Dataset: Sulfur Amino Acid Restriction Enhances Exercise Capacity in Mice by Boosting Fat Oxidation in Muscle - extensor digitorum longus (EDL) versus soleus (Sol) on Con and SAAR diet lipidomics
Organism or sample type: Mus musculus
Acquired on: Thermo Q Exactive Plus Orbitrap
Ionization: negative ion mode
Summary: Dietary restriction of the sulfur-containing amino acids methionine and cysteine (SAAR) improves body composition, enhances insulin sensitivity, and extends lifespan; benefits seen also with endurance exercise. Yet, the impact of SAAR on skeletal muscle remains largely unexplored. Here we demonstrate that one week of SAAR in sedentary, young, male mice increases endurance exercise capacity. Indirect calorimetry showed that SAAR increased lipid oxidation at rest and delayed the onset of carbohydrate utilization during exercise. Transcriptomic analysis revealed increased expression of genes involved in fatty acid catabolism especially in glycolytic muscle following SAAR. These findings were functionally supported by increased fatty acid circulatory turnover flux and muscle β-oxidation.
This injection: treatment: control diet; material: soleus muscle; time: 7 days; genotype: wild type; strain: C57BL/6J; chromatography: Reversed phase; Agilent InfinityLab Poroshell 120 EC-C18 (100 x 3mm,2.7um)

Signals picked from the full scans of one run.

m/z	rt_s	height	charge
627.132	915	1.7e5	-
291.160	915	1.4e5	-
721.644	915	1.3e5	-
629.130	915	1.3e5	-
813.708	915	1.1e5	-
850.557	916	2.4e5	1
951.677	916	2.3e5	1
754.567	916	1.9e5	-
667.518	916	1.7e5	1
842.569	916	1.6e5	-
719.617	916	1.1e5	-
609.547	916	1.0e5	-
476.338	916	1.0e5	-
697.506	918	8.6e5	1
886.557	918	5.0e5	1
814.641	918	4.6e5	1
808.546	918	4.4e5	-
555.536	918	3.0e5	-
761.702	918	2.3e5	-
857.592	918	1.8e5	-
678.650	918	1.7e5	-
796.634	918	1.0e5	-
733.708	919	2.9e5	1
684.600	919	1.5e5	-
817.617	919	1.2e5	-
856.653	919	1.1e5	-
819.744	919	1.0e5	-
619.603	920	2.0e5	1
693.512	920	1.8e5	-
605.457	920	1.5e5	-
723.543	920	1.5e5	-
874.470	920	1.1e5	-
761.937	920	1.1e5	-
745.609	922	7.1e5	-
787.657	922	4.2e5	-
837.541	922	3.9e5	1
775.230	922	3.7e5	-
625.461	922	2.6e5	-
507.478	922	1.8e5	-
751.693	922	1.7e5	-
688.529	922	1.6e5	-
725.641	922	1.6e5	-
393.374	922	1.5e5	-
608.453	922	1.5e5	-
696.486	922	1.5e5	-
581.435	922	1.4e5	-
293.212	922	1.3e5	-
685.598	922	1.3e5	-
757.647	922	1.3e5	-
773.640	922	1.1e5	-
717.677	922	1.1e5	-
809.612	922	1.0e5	-
977.730	923	9.0e5	1
437.436	923	5.7e5	1
729.616	923	3.8e5	-
758.617	923	2.2e5	-
831.557	923	1.9e5	-
938.551	923	1.4e5	-
983.875	923	1.3e5	-
954.689	923	1.2e5	1
914.543	923	1.1e5	-
874.558	924	9.3e5	1
679.636	924	8.4e5	1
749.559	924	7.2e5	-
771.521	924	6.0e5	1
889.702	924	5.2e5	1
815.560	924	2.7e5	-
882.668	924	2.7e5	1
791.712	924	2.0e5	-
682.610	924	1.6e5	1
872.594	924	1.3e5	-
822.645	924	1.3e5	-
677.435	926	7.1e5	1
647.635	926	3.2e5	-
667.600	926	2.3e5	-
832.504	926	2.0e5	1
809.550	926	1.9e5	-
978.643	926	1.8e5	1
832.549	927	5.8e5	1
826.557	929	6.5e5	1
747.519	929	3.9e5	-
729.559	929	2.7e5	-
884.637	929	2.1e5	1
678.530	930	6.3e5	1
763.717	930	2.2e5	1
848.593	930	1.8e5	-
653.527	930	1.5e5	-
654.570	930	1.4e5	-
876.712	930	1.1e5	-
887.686	930	1.1e5	-
647.575	930	1.1e5	-
932.317	931	8.3e5	1
529.426	931	6.1e5	1
610.542	931	5.2e5	1
954.642	931	2.7e5	1
609.558	931	1.8e5	-
820.776	931	1.6e5	1
848.811	931	1.4e5	-
625.438	931	1.1e5	-
699.478	931	1.0e5	-
695.547	931	1.0e5	-
714.545	933	8.1e5	1
799.567	933	2.2e5	-
805.617	933	1.7e5	-
839.558	933	1.5e5	-
896.594	933	1.4e5	-
731.693	933	1.4e5	-
521.494	933	1.3e5	-
836.514	933	1.1e5	-
523.473	933	1.0e5	-
517.405	934	6.1e5	1
876.574	934	5.4e5	1
627.304	934	4.3e5	1
599.490	934	2.9e5	-
940.565	934	1.4e5	1
816.656	934	1.3e5	-
637.505	934	1.2e5	-
806.628	936	6.2e5	1
567.282	936	3.1e5	-
719.530	936	2.6e5	-
681.532	936	1.7e5	-
866.673	937	8.2e5	1
773.535	937	2.5e5	-
939.679	937	1.6e5	-
709.565	937	1.5e5	-
852.530	937	1.3e5	-
481.427	938	8.1e5	1
748.387	938	5.3e5	-
834.525	938	2.9e5	1
942.643	938	1.7e5	-
861.538	938	1.5e5	-
922.652	940	6.5e5	1
701.615	940	6.2e5	1
675.561	940	5.9e5	1
725.560	940	5.9e5	-
219.846	940	5.7e5	-
869.646	940	5.4e5	-
979.700	940	5.2e5	1
404.105	940	5.1e5	-
201.802	940	5.0e5	-
722.504	940	4.3e5	-
695.483	940	3.9e5	-
764.562	940	3.7e5	1
259.816	940	3.7e5	-
733.565	940	3.1e5	-
852.575	940	3.0e5	-
221.843	940	3.0e5	-
997.763	940	2.9e5	1
671.491	940	2.8e5	-
965.761	940	2.6e5	1
732.558	940	2.5e5	-
833.634	940	2.0e5	-
740.560	940	2.0e5	-
836.595	940	1.9e5	-
981.766	940	1.7e5	-
731.610	940	1.4e5	-
645.469	941	9.2e5	1
411.158	941	7.2e5	-
900.573	941	6.2e5	1
309.174	941	5.1e5	-
678.497	941	5.0e5	-
836.638	941	4.6e5	1
982.719	941	4.2e5	1
379.083	941	3.9e5	-
309.102	941	3.8e5	-
353.201	941	3.7e5	-
463.284	941	3.7e5	-
337.236	941	3.7e5	-
473.283	941	3.5e5	-
864.577	941	3.4e5	1
956.707	941	3.3e5	1
365.268	941	3.0e5	-
872.545	941	2.8e5	1
830.629	941	2.5e5	-
808.280	941	2.5e5	-
804.615	941	2.5e5	-
491.484	941	2.5e5	-
413.155	941	2.5e5	-
979.743	941	2.4e5	1
870.566	941	2.4e5	-
663.629	941	2.3e5	-
279.164	941	2.2e5	-
876.529	941	2.2e5	-
453.205	941	2.2e5	-
877.703	941	2.1e5	-
259.119	941	2.1e5	-
963.705	941	2.1e5	-
271.119	941	2.0e5	-
397.226	941	2.0e5	-
749.704	941	2.0e5	-
671.586	941	1.8e5	-
668.518	941	1.7e5	-
213.077	941	1.7e5	-
301.166	941	1.7e5	-
321.211	941	1.6e5	-
202.903	941	1.6e5	-
285.134	941	1.5e5	-
301.130	941	1.5e5	-
243.088	941	1.5e5	-
200.950	941	1.5e5	-
341.161	941	1.3e5	-
359.172	941	1.3e5	-
468.282	941	1.3e5	-
211.134	941	1.2e5	-
259.082	941	1.1e5	-
242.176	943	6.4e5	-
341.109	943	6.4e5	-
700.617	943	6.0e5	-
669.514	943	5.9e5	1
774.637	943	5.8e5	1
499.308	943	5.6e5	-
615.443	943	4.8e5	1
215.093	943	4.3e5	-
285.207	943	4.1e5	-
333.156	943	4.1e5	-
243.160	943	3.8e5	-
245.103	943	3.6e5	-
717.573	943	3.4e5	-
249.150	943	3.4e5	-
257.140	943	3.4e5	-
863.654	943	3.4e5	1
201.113	943	3.3e5	-
832.641	943	3.1e5	-
273.135	943	3.1e5	-
243.124	943	2.9e5	-
229.108	943	2.8e5	-
299.187	943	2.7e5	-
995.788	943	2.7e5	1
490.302	943	2.7e5	-
452.094	943	2.6e5	-
701.515	943	2.5e5	-
227.093	943	2.5e5	-
229.145	943	2.4e5	-
315.181	943	2.4e5	-
313.239	943	2.3e5	-
257.103	943	2.2e5	-
201.077	943	2.1e5	-
955.845	943	2.1e5	-
761.929	943	2.1e5	-
315.145	943	2.1e5	-
463.378	943	2.0e5	-
329.161	943	1.9e5	-
659.551	943	1.9e5	-
257.176	943	1.8e5	-
241.108	943	1.8e5	-
734.944	943	1.7e5	-
696.614	943	1.7e5	-
287.150	943	1.7e5	-
387.203	943	1.7e5	-
231.124	943	1.6e5	-
255.088	943	1.6e5	-
789.735	943	1.6e5	-
357.192	943	1.5e5	-
677.646	943	1.5e5	-
417.213	943	1.5e5	-
255.124	943	1.5e5	-
343.213	943	1.5e5	-
662.913	943	1.5e5	-
271.228	943	1.5e5	-
227.129	943	1.5e5	-
234.976	943	1.4e5	-
503.250	943	1.4e5	-
777.623	943	1.4e5	-
285.098	943	1.4e5	-
327.145	943	1.3e5	-
283.192	943	1.3e5	-
283.119	943	1.2e5	-
794.688	943	1.2e5	-
761.705	943	1.2e5	-
403.197	943	1.1e5	-
831.663	944	6.2e5	-
771.633	944	5.7e5	1
790.632	944	4.3e5	1
236.105	944	4.2e5	-
903.634	944	4.0e5	1
744.591	944	3.9e5	-
650.573	944	3.7e5	-
784.547	944	3.5e5	-
653.549	944	3.4e5	-
215.129	944	3.3e5	-
728.535	944	2.8e5	1
231.087	944	2.5e5	-
698.606	944	2.5e5	-
886.695	944	2.2e5	-
273.098	944	2.0e5	-
259.155	944	2.0e5	-
281.176	944	1.9e5	-
287.114	944	1.9e5	-
734.570	944	1.9e5	-
217.108	944	1.8e5	-
301.202	944	1.6e5	-
373.187	944	1.6e5	-
241.145	944	1.5e5	-
345.156	944	1.5e5	-
317.161	944	1.3e5	-
211.098	944	1.3e5	-
573.495	944	1.2e5	-
331.140	944	1.1e5	-
369.301	944	1.0e5	-
473.400	945	5.7e5	-
629.549	945	4.1e5	-
641.549	945	3.3e5	1
602.530	945	3.3e5	-
614.529	945	2.9e5	-
271.155	945	1.6e5	-
701.579	945	1.4e5	-
431.229	945	1.1e5	-
626.574	947	6.6e5	1
758.571	947	4.1e5	-
728.643	947	2.8e5	-
899.657	947	2.4e5	-
997.860	947	2.1e5	-
726.563	947	2.0e5	-
686.569	947	1.7e5	1
797.648	948	7.6e5	-
725.620	948	7.1e5	-
728.595	948	3.6e5	1
223.028	948	2.5e5	-
816.569	948	1.6e5	-
750.562	948	1.5e5	-
808.704	948	9.9e4	-
940.671	950	3.9e5	1
929.648	950	3.0e5	-
841.628	950	2.7e5	-
813.598	950	2.0e5	1
857.595	950	1.6e5	-
831.557	950	1.3e5	-
741.321	951	6.7e5	1
930.651	951	3.4e5	1
597.583	951	2.3e5	1
645.620	951	2.1e5	-
553.447	951	2.0e5	-
773.534	951	1.1e5	-
882.661	951	1.1e5	-
723.537	952	7.5e5	1
745.707	952	3.3e5	1
714.302	952	3.3e5	1
609.559	952	2.3e5	1
815.562	952	1.9e5	-
702.496	952	1.6e5	-
676.590	952	1.3e5	-
624.067	952	1.2e5	-
638.573	954	8.9e5	1
860.638	954	4.2e5	-
675.477	954	3.8e5	1
743.528	954	2.9e5	1
824.663	954	2.9e5	-
563.552	954	2.6e5	1
677.547	954	1.9e5	-
505.499	954	1.8e5	-
718.316	954	1.1e5	-
754.546	955	2.3e5	1
887.656	955	1.9e5	1
924.450	955	1.5e5	-
727.528	955	1.5e5	-
966.686	955	1.3e5	-
567.421	955	1.2e5	-
681.532	955	1.1e5	-
535.508	955	1.0e5	-
627.477	956	8.1e5	1
695.526	956	7.6e5	1
698.504	956	4.8e5	-
537.489	956	4.3e5	-
825.602	956	3.6e5	1
786.519	956	2.7e5	1
694.532	956	2.4e5	-
671.484	956	1.7e5	-
719.691	956	1.7e5	1
809.612	956	1.4e5	1
813.539	956	1.2e5	-
892.566	956	1.2e5	-
673.651	956	1.1e5	-
769.622	958	2.0e5	1
797.593	958	1.8e5	-
637.505	958	1.3e5	-
754.339	958	1.1e5	-
613.505	958	1.0e5	-
956.660	959	2.9e5	1
850.610	959	2.5e5	1
538.520	959	2.3e5	1
738.662	959	1.8e5	-
746.571	961	8.3e5	1
701.493	961	2.0e5	-
862.595	961	2.0e5	-
647.635	961	1.7e5	1
769.544	961	1.4e5	-
872.544	961	1.2e5	1
695.552	961	1.1e5	-
975.716	961	1.1e5	1
877.627	961	1.0e5	-
703.496	961	1.0e5	-
848.695	962	5.8e5	1
924.673	962	2.7e5	1
495.442	962	2.1e5	-
538.492	962	1.8e5	-
782.651	962	1.7e5	-
897.708	962	1.5e5	-
818.629	963	8.7e5	1
702.605	963	2.1e5	1
761.593	963	1.7e5	-
